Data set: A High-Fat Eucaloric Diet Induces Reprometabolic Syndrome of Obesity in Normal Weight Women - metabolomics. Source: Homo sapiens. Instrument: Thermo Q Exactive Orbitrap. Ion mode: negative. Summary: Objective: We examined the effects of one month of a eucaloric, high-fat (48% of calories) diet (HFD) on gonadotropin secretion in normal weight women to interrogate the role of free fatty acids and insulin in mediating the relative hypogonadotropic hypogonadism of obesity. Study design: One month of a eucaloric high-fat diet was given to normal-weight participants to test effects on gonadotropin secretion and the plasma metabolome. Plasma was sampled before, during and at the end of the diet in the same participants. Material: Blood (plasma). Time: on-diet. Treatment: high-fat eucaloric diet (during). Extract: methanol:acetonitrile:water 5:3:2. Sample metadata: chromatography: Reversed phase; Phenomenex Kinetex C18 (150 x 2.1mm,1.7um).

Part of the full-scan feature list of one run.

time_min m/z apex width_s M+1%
3.68 119.035 7.4e5 39 -
3.68 123.019 5.7e5 15 -
3.68 119.024 5.5e5 26 -
3.68 197.057 5.0e5 23 -
3.68 162.041 4.8e5 3 -
3.69 158.938 5.5e6 18 -
3.69 116.924 5.7e5 3 -
3.72 116.923 6.6e5 7 -
3.74 116.927 9.8e7 12 0
3.74 117.927 1.1e7 12 -
3.74 159.938 6.7e5 16 -
3.76 109.039 2.8e6 41 -
3.76 774.545 1.2e6 4 54
3.78 766.540 2.1e6 4 48
3.78 738.509 4.9e5 4 55
3.78 160.934 4.2e5 4 -
3.78 762.509 1.6e6 5 51
3.78 746.514 1.4e6 4 45
3.78 519.391 1.1e6 2 34
3.78 748.529 9.1e5 4 42
3.78 772.529 8.4e5 4 50
3.78 764.523 6.8e5 4 45
3.78 788.524 6.6e5 4 46
3.78 750.545 5.7e5 4 46
3.78 742.540 4.6e5 4 44
3.78 256.846 4.3e5 3 -
3.79 100.932 1.7e6 1 -
3.79 112.984 6.2e6 2 2
3.79 144.922 1.7e6 4 -
3.79 115.919 9.6e5 4 -
3.79 184.915 6.5e5 3 -
3.79 91.002 6.0e5 2 -
3.80 343.995 3.4e6 2 12
3.80 128.034 2.5e6 1 -
3.80 87.007 6.4e5 2 -
3.80 802.561 4.6e5 4 49
3.81 566.347 9.8e5 4 32
3.82 347.003 7.4e5 3 -
3.82 88.003 6.1e5 2 -
3.82 580.363 4.4e5 4 31
3.82 127.000 2.1e6 8 -
3.82 141.016 2.1e6 4 4
3.82 878.499 4.9e5 4 55
3.83 194.905 4.6e6 12 -
3.83 158.938 2.1e6 4 2
3.83 195.905 7.2e5 4 8
3.83 173.104 6.1e5 6 -
3.84 234.976 5.3e5 9 6
3.85 121.028 1.1e6 8 -
3.85 500.279 5.4e5 3 27
3.85 118.926 1.4e6 2 -
3.85 136.890 8.0e5 6 -
3.85 554.347 5.6e5 7 31
3.85 145.097 5.3e5 7 7
3.87 83.024 4.5e6 2 -
3.89 140.985 1.7e6 8 -
3.89 155.001 1.6e6 23 2
3.89 118.926 1.4e6 8 -
3.89 540.331 1.0e6 7 29
3.89 187.009 8.7e5 22 -
3.89 135.970 7.0e5 13 -
3.89 201.025 5.2e5 10 12
3.90 106.040 9.6e6 6 -
3.92 196.901 1.2e6 4 13
3.94 106.040 8.7e6 2 -
3.94 96.959 1.4e6 5 -
3.96 158.978 7.5e5 6 -
3.96 96.959 1.6e6 15 -
4.03 106.040 7.2e6 11 -
4.04 89.023 1.2e6 11 4
4.04 216.853 2.4e6 11 -
4.04 91.029 1.5e6 6 -
4.04 217.854 5.8e5 10 -
4.07 134.893 3.1e6 16 -
4.07 294.831 1.6e6 8 27
4.09 91.029 1.4e6 11 -
4.09 82.028 9.2e5 29 5
4.09 96.968 8.6e5 20 -
4.09 83.024 4.5e6 2 -
4.11 83.024 4.7e6 3 -
4.13 172.993 1.5e6 22 13
4.13 208.961 1.1e6 14 -
4.13 97.039 8.5e5 30 -
4.13 222.976 6.6e5 13 -
4.13 158.978 1.3e6 17 2
4.18 83.024 4.8e6 4 -
4.18 107.024 5.5e5 18 -
4.19 174.955 1.1e6 18 -
4.19 162.892 9.4e5 23 -
4.19 188.971 9.2e5 22 -
4.19 160.892 6.6e5 24 -
4.19 159.893 6.1e5 24 -
4.19 156.894 5.8e5 24 -
4.19 202.987 5.2e5 29 6
4.21 106.040 3.2e6 3 -
4.22 94.979 3.2e6 14 -
4.22 83.024 4.7e6 5 -
4.26 94.979 2.1e6 1 -
4.29 94.979 2.6e6 3 -
4.29 106.040 1.7e6 8 -
4.30 91.029 6.6e5 8 -
4.35 83.024 3.0e6 21 -
4.40 94.979 2.7e6 3 -
4.53 91.029 4.6e5 12 -
4.63 94.979 3.0e6 15 -
4.69 94.979 2.3e6 2 -
4.72 94.979 2.7e6 2 -
4.83 94.979 2.3e6 2 -
4.86 94.979 3.0e6 2 -
4.88 83.024 1.7e6 3 -
4.94 94.979 2.7e6 8 -
